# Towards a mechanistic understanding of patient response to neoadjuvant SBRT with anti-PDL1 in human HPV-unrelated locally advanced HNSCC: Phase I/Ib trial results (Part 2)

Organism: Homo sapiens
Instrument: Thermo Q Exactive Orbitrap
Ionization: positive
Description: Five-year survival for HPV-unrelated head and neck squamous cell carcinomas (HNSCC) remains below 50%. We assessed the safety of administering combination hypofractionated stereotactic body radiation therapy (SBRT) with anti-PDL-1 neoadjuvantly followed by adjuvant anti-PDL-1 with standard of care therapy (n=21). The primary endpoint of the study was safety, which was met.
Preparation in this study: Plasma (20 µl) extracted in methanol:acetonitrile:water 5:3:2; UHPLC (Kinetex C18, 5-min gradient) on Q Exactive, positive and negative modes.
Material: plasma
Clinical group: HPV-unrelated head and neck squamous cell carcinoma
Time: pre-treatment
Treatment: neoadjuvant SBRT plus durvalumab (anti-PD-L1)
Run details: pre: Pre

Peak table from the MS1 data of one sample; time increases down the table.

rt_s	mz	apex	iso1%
168	107.070	3.4e3	-
168	85.067	2.5e3	-
168	151.097	2.5e3	-
168	823.543	2.5e3	-
168	93.057	1.4e3	-
168	103.955	1.3e5	-
168	105.953	5.1e4	-
168	468.308	4.1e4	-
168	480.308	3.0e4	22
168	223.988	2.8e4	-
168	114.091	1.2e4	11
168	438.378	1.1e4	20
168	796.525	1.0e4	-
168	207.017	1.0e4	-
168	86.096	9.9e3	-
168	490.290	9.5e3	34
168	350.326	9.5e3	-
168	700.572	8.1e3	-
168	111.522	7.3e3	-
168	443.334	5.8e3	-
168	482.360	5.2e3	-
168	814.627	5.0e3	-
168	792.553	4.5e3	-
168	742.572	4.2e3	-
168	553.389	3.2e3	-
168	377.326	3.1e3	-
168	825.558	2.9e3	-
168	326.378	2.8e3	-
168	91.006	2.7e3	-
168	228.232	2.7e3	-
168	195.123	2.5e3	-
168	79.021	1.9e3	-
168	745.621	1.9e3	-
168	799.542	1.9e3	-
168	311.255	1.6e3	-
168	821.587	1.5e3	-
168	137.096	1.5e3	-
169	355.281	6.0e3	-
169	157.988	3.1e3	-
169	182.022	2.6e3	-
169	791.574	2.2e3	-
170	531.407	3.5e3	-
170	116.071	2.0e3	-
170	87.092	1.7e3	-
170	269.226	1.6e5	20
170	502.290	5.1e3	-
170	624.280	4.4e3	-
170	218.978	2.5e3	-
170	248.056	2.1e3	-
170	775.602	1.8e3	-
171	544.339	3.0e5	29
172	566.321	6.4e4	34
172	297.290	3.7e4	21
172	542.321	1.9e4	24
172	582.295	4.7e3	-
172	677.550	1.8e3	-
172	520.339	1.1e5	28
172	706.590	3.3e3	-
172	774.598	3.2e3	-
172	178.949	1.9e3	-
172	293.098	1.3e3	-
173	178.991	3.7e3	-
173	149.082	3.1e3	-
173	407.748	2.5e3	-
173	727.568	2.2e3	-
173	103.075	1.8e3	-
173	98.961	1.6e3	-
173	764.522	1.2e3	-
174	265.252	5.2e4	-
174	247.242	1.4e4	-
174	184.169	5.1e3	-
174	226.216	4.7e3	-
174	512.334	3.0e3	-
174	856.581	2.6e3	-
174	170.154	2.2e3	-
174	135.117	2.1e3	-
174	198.017	2.0e3	-
174	248.170	2.0e3	-
174	742.537	1.7e3	-
174	105.953	3.3e4	4
174	86.096	1.1e4	-
174	139.915	6.2e3	-
174	212.201	5.3e3	-
174	69.070	4.1e3	-
174	112.896	3.2e3	-
174	240.232	3.0e3	-
174	123.941	2.8e3	-
174	72.043	1.9e3	-
174	125.107	1.0e3	-
175	516.305	1.2e4	-
175	438.298	5.4e3	-
175	808.076	3.2e3	-
175	509.379	1.4e3	-
175	167.999	1.3e3	-
175	103.069	8.1e2	-
175	495.327	1.1e4	-
175	839.513	2.6e3	-
175	643.586	1.6e3	-
175	167.101	1.2e3	-
176	132.035	6.2e3	-
176	79.021	1.6e3	-
176	105.951	1.5e3	-
176	81.045	1.1e5	-
176	140.082	7.8e4	-
176	113.071	6.9e4	7
176	99.055	3.0e4	-
176	179.093	2.1e4	-
176	163.098	1.7e4	-
176	98.071	1.5e4	-
176	71.060	1.5e4	-
176	84.057	1.4e4	-
176	104.107	9.0e3	-
176	72.044	8.2e3	-
176	100.039	6.8e3	-
176	110.071	6.5e3	-
176	152.082	5.5e3	-
176	109.076	4.4e3	-
176	268.263	1.5e3	-
177	494.323	4.6e4	-
177	508.376	3.2e3	-
177	821.587	2.2e3	-
177	70.048	1.1e3	-
177	193.159	1.1e3	-
177	460.279	1.5e3	-
178	226.180	1.9e4	-
178	209.153	7.9e3	-
178	408.308	7.9e3	-
178	198.185	4.9e3	-
178	354.336	4.5e3	-
178	208.170	3.0e3	-
178	227.015	1.2e3	-
178	141.983	1.8e4	-
179	120.025	4.6e3	-
179	140.996	2.6e3	-
179	91.504	2.2e3	-
179	793.052	1.9e3	-
179	133.033	1.8e3	-
179	521.419	3.8e3	-
179	561.412	2.6e3	-
179	274.273	1.5e3	-
180	140.082	3.3e4	-
180	179.093	1.6e4	-
180	163.098	6.4e3	-
180	408.368	4.9e3	-
180	820.582	2.5e3	-
180	199.015	2.0e3	-
180	706.589	1.8e3	-
180	841.527	1.8e3	-
180	105.953	4.4e4	-
180	570.355	1.2e4	20
180	768.589	1.0e4	50
180	90.507	4.1e3	-
180	482.324	2.3e3	-
180	773.653	2.1e3	-
180	550.628	2.1e3	-
180	184.112	2.0e3	-
180	182.018	1.6e3	-
180	156.138	1.5e3	-
181	226.012	1.4e4	-
181	217.979	8.2e3	-
181	216.981	6.3e3	-
181	152.047	3.5e3	-
181	753.588	3.0e3	-
181	592.337	2.7e3	-
181	743.575	2.5e3	-
181	148.112	1.9e3	-
181	497.343	1.8e3	-
181	188.978	1.8e3	-
181	346.009	1.5e3	-
181	151.123	1.4e3	-
182	228.196	5.0e4	9
182	121.974	3.8e4	-
182	226.180	2.4e4	15
182	244.190	2.3e4	-
182	469.388	1.0e4	32
182	408.308	9.7e3	-
182	209.153	9.0e3	-
182	163.148	4.2e3	-
182	103.050	3.8e3	-
182	163.001	3.6e3	-
182	148.935	3.0e3	-
182	98.919	2.8e3	-
182	270.279	2.5e3	-
182	890.540	2.2e3	-
182	162.907	2.1e3	-
182	798.596	2.0e3	-
182	106.000	1.9e3	-
182	730.537	1.9e3	-
182	717.589	1.9e3	-
182	98.096	1.6e3	-
182	443.334	1.4e3	-
182	172.169	1.2e3	-
182	788.668	1.2e3	-
182	752.558	3.1e3	-
183	584.472	1.3e4	37
183	760.640	3.1e3	-
183	831.570	3.0e3	-
183	822.537	2.8e3	-
183	727.569	2.7e3	-
183	240.232	2.4e3	-
